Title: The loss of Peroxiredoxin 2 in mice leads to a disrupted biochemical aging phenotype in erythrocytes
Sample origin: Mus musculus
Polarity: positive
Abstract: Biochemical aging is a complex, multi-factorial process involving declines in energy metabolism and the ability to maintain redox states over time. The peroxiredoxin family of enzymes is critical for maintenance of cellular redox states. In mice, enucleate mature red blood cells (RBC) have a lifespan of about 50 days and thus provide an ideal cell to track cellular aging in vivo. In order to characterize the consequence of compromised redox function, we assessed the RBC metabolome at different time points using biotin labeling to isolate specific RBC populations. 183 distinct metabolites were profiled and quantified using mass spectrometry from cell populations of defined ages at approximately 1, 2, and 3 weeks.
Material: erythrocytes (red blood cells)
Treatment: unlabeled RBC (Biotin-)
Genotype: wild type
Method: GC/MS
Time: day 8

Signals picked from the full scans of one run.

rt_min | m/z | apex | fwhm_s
8.09 | 133.1 | 1.1e5 | 2
8.09 | 76.2 | 1.1e5 | 2
8.09 | 209.2 | 7.7e4 | 2
8.09 | 104.2 | 7.6e4 | 2
8.11 | 69.3 | 7.4e4 | 1
8.11 | 191.8 | 7.2e4 | 1
8.12 | 201.9 | 2.1e5 | 1
8.12 | 215.6 | 1.3e5 | 1
8.12 | 217.1 | 1.0e5 | 1
8.13 | 133.1 | 2.3e5 | 2
8.13 | 146.3 | 2.3e5 | 3
8.13 | 131.0 | 1.7e5 | 1
8.13 | 99.3 | 1.6e5 | 2
8.13 | 115.1 | 1.4e5 | 1
8.13 | 189.1 | 1.4e5 | 1
8.13 | 101.1 | 1.3e5 | 1
8.13 | 204.2 | 1.3e5 | 2
8.13 | 71.1 | 1.3e5 | 2
8.13 | 306.2 | 1.3e5 | 1
8.13 | 203.1 | 1.2e5 | 1
8.13 | 142.1 | 9.8e4 | 1
8.13 | 116.3 | 9.0e4 | 1
8.13 | 70.1 | 8.9e4 | 2
8.13 | 229.1 | 8.3e4 | 1
8.13 | 58.2 | 7.9e4 | 2
8.13 | 174.2 | 6.9e4 | 1
8.13 | 190.1 | 6.9e4 | 1
8.13 | 132.2 | 6.3e4 | 2
8.13 | 117.0 | 2.7e5 | 1
8.13 | 216.2 | 1.9e5 | 1
8.13 | 130.1 | 1.3e5 | 1
8.13 | 229.8 | 9.7e4 | 1
8.13 | 292.2 | 8.8e4 | 2
8.13 | 172.1 | 7.8e4 | 1
8.13 | 118.0 | 7.5e4 | 2
8.13 | 206.1 | 7.3e4 | 4
8.13 | 334.1 | 6.8e4 | 1
8.13 | 129.3 | 6.7e4 | 1
8.13 | 163.1 | 6.3e4 | 1
8.14 | 176.2 | 2.2e5 | 1
8.14 | 128.2 | 1.2e5 | 2
8.14 | 61.0 | 1.2e5 | 2
8.14 | 281.1 | 8.4e4 | 5
8.14 | 221.2 | 7.1e4 | 2
8.14 | 175.4 | 6.5e4 | 2
8.14 | 206.6 | 1.6e5 | 3
8.14 | 95.9 | 7.2e4 | 1
8.14 | 191.4 | 6.5e4 | 2
8.16 | 66.0 | 8.7e4 | 1
8.16 | 145.7 | 8.5e4 | 2
8.16 | 86.1 | 8.0e4 | 2
8.16 | 141.1 | 6.5e4 | 2
8.16 | 153.2 | 6.3e4 | 3
8.16 | 59.1 | 1.8e5 | 2
8.16 | 58.1 | 1.2e5 | 2
8.16 | 55.2 | 1.1e5 | 1
8.16 | 71.1 | 8.9e4 | 1
8.16 | 96.3 | 8.5e4 | 2
8.16 | 68.7 | 7.7e4 | 3
8.16 | 67.1 | 7.0e4 | 2
8.18 | 140.2 | 7.6e4 | 1
8.19 | 69.1 | 8.5e4 | 3
8.22 | 72.3 | 1.1e5 | 4
8.22 | 206.4 | 9.4e4 | 3
8.23 | 314.2 | 1.4e5 | 1
8.23 | 86.1 | 6.4e4 | 2
8.24 | 193.1 | 6.4e4 | 1
8.24 | 76.8 | 1.1e5 | 2
8.24 | 447.2 | 9.9e4 | 2
8.25 | 281.2 | 8.3e4 | 5
8.26 | 146.0 | 6.4e4 | 4
8.26 | 96.2 | 6.8e4 | 2
8.29 | 69.0 | 1.3e5 | 2
8.29 | 221.1 | 1.2e5 | 2
8.31 | 263.4 | 1.5e5 | 1
8.31 | 262.8 | 8.5e4 | 1
8.33 | 149.1 | 7.1e4 | 2
8.34 | 133.2 | 7.4e4 | 1
8.34 | 191.1 | 6.6e4 | 2
8.36 | 281.1 | 1.0e5 | 1
8.39 | 148.1 | 1.3e5 | 2
8.39 | 217.1 | 7.5e4 | 1
8.39 | 133.2 | 8.0e4 | 1
8.39 | 100.1 | 6.7e4 | 2
8.39 | 95.9 | 6.4e4 | 1
8.40 | 74.1 | 1.0e5 | 3
8.40 | 143.1 | 8.8e4 | 1
8.40 | 292.1 | 7.3e4 | 1
8.40 | 114.0 | 7.2e4 | 2
8.41 | 86.2 | 6.8e4 | 2
8.41 | 56.1 | 6.1e4 | 1
8.43 | 205.5 | 6.2e4 | 2
8.45 | 206.5 | 1.3e5 | 4
8.46 | 209.1 | 9.7e4 | 2
8.47 | 205.9 | 6.6e4 | 5
8.48 | 146.5 | 1.3e5 | 2
8.48 | 260.3 | 1.3e5 | 1
8.49 | 69.1 | 7.6e4 | 6
8.49 | 66.1 | 6.7e4 | 3
8.49 | 223.1 | 6.1e4 | 1
8.50 | 133.2 | 7.5e4 | 4
8.51 | 129.1 | 2.5e5 | 2
8.52 | 247.2 | 1.0e5 | 1
8.52 | 149.1 | 8.9e4 | 2
8.52 | 74.3 | 6.6e4 | 3
8.52 | 72.2 | 9.3e4 | 3
8.52 | 203.0 | 6.6e4 | 1
8.53 | 299.0 | 1.1e5 | 2
8.53 | 208.1 | 1.4e5 | 2
8.53 | 299.3 | 1.2e5 | 2
8.55 | 191.0 | 8.8e4 | 1
8.56 | 206.1 | 7.1e4 | 3
8.57 | 281.2 | 1.2e5 | 1
8.58 | 146.2 | 1.0e5 | 5
8.58 | 208.3 | 8.4e4 | 2
8.59 | 96.2 | 7.8e4 | 1
8.60 | 208.1 | 1.3e5 | 5
8.60 | 282.3 | 8.3e4 | 1
8.61 | 86.0 | 7.2e4 | 2
8.61 | 76.3 | 7.4e4 | 2
8.62 | 206.3 | 6.8e4 | 2
8.65 | 95.9 | 7.6e4 | 3
8.66 | 69.1 | 7.0e4 | 2
8.66 | 149.2 | 7.3e4 | 5
8.67 | 369.1 | 7.2e4 | 1
8.68 | 299.1 | 8.9e4 | 1
8.69 | 211.2 | 1.0e5 | 3
8.70 | 57.1 | 8.2e4 | 1
8.70 | 86.2 | 6.2e4 | 3
8.70 | 212.1 | 1.1e5 | 1
8.70 | 226.3 | 6.2e4 | 1
8.71 | 69.0 | 1.0e5 | 2
8.72 | 188.3 | 6.2e4 | 2
8.72 | 74.1 | 7.7e4 | 1
8.72 | 191.1 | 7.7e4 | 3
8.75 | 146.6 | 1.6e5 | 2
8.76 | 281.2 | 8.2e4 | 3
8.76 | 209.2 | 9.2e4 | 1
8.77 | 69.7 | 6.4e4 | 2
8.79 | 206.7 | 1.8e5 | 1
8.79 | 95.7 | 9.2e4 | 1
8.80 | 208.1 | 1.5e5 | 2
8.80 | 69.0 | 7.8e4 | 2
8.80 | 141.3 | 6.2e4 | 2
8.80 | 59.1 | 9.5e4 | 1
8.80 | 102.1 | 7.3e4 | 1
8.81 | 206.5 | 1.7e5 | 1
8.82 | 191.0 | 7.0e4 | 4
8.82 | 96.2 | 8.0e4 | 2
8.83 | 58.1 | 7.4e4 | 2
8.83 | 214.0 | 6.4e4 | 2
8.83 | 244.7 | 2.4e5 | 1
8.83 | 133.0 | 2.1e5 | 2
8.83 | 204.1 | 1.1e5 | 1
8.83 | 202.3 | 9.8e4 | 1
8.83 | 158.1 | 7.4e4 | 1
8.83 | 71.2 | 7.2e4 | 2
8.83 | 101.1 | 6.7e4 | 1
8.83 | 245.3 | 2.9e5 | 1
8.83 | 84.1 | 2.6e5 | 1
8.83 | 218.2 | 2.4e5 | 1
8.83 | 129.1 | 2.3e5 | 1
8.83 | 100.1 | 2.3e5 | 2
8.83 | 133.2 | 2.0e5 | 2
8.83 | 348.3 | 1.9e5 | 1
8.83 | 56.1 | 1.7e5 | 2
8.83 | 231.2 | 1.6e5 | 1
8.83 | 77.0 | 1.5e5 | 2
8.83 | 127.1 | 1.4e5 | 2
8.83 | 130.1 | 1.3e5 | 1
8.83 | 243.8 | 1.3e5 | 1
8.83 | 59.1 | 1.2e5 | 1
8.83 | 131.1 | 1.1e5 | 2
8.83 | 206.1 | 1.1e5 | 2
8.83 | 157.1 | 1.0e5 | 1
8.83 | 281.1 | 9.6e4 | 3
8.83 | 140.2 | 9.4e4 | 1
8.83 | 114.1 | 9.2e4 | 1
8.83 | 115.1 | 8.3e4 | 2
8.83 | 203.3 | 7.1e4 | 1
8.83 | 258.3 | 6.8e4 | 1
8.83 | 56.9 | 6.6e4 | 3
8.83 | 274.2 | 6.2e4 | 1
8.84 | 132.0 | 1.3e5 | 1
8.84 | 209.1 | 7.2e4 | 3
8.84 | 221.2 | 1.1e5 | 1
8.87 | 191.3 | 7.9e4 | 2
8.88 | 216.3 | 7.8e4 | 1
8.88 | 188.2 | 1.1e5 | 1
8.88 | 74.1 | 8.9e4 | 5
8.90 | 192.1 | 8.4e4 | 2
8.90 | 218.2 | 7.9e4 | 1
8.90 | 66.2 | 6.3e4 | 2
8.92 | 221.2 | 9.3e4 | 2
8.92 | 146.6 | 1.5e5 | 3
8.92 | 281.1 | 9.8e4 | 3
8.93 | 355.1 | 6.8e4 | 2
9.05 | 146.6 | 1.4e5 | 2
9.05 | 69.0 | 6.2e4 | 10
9.08 | 117.2 | 6.1e4 | 2
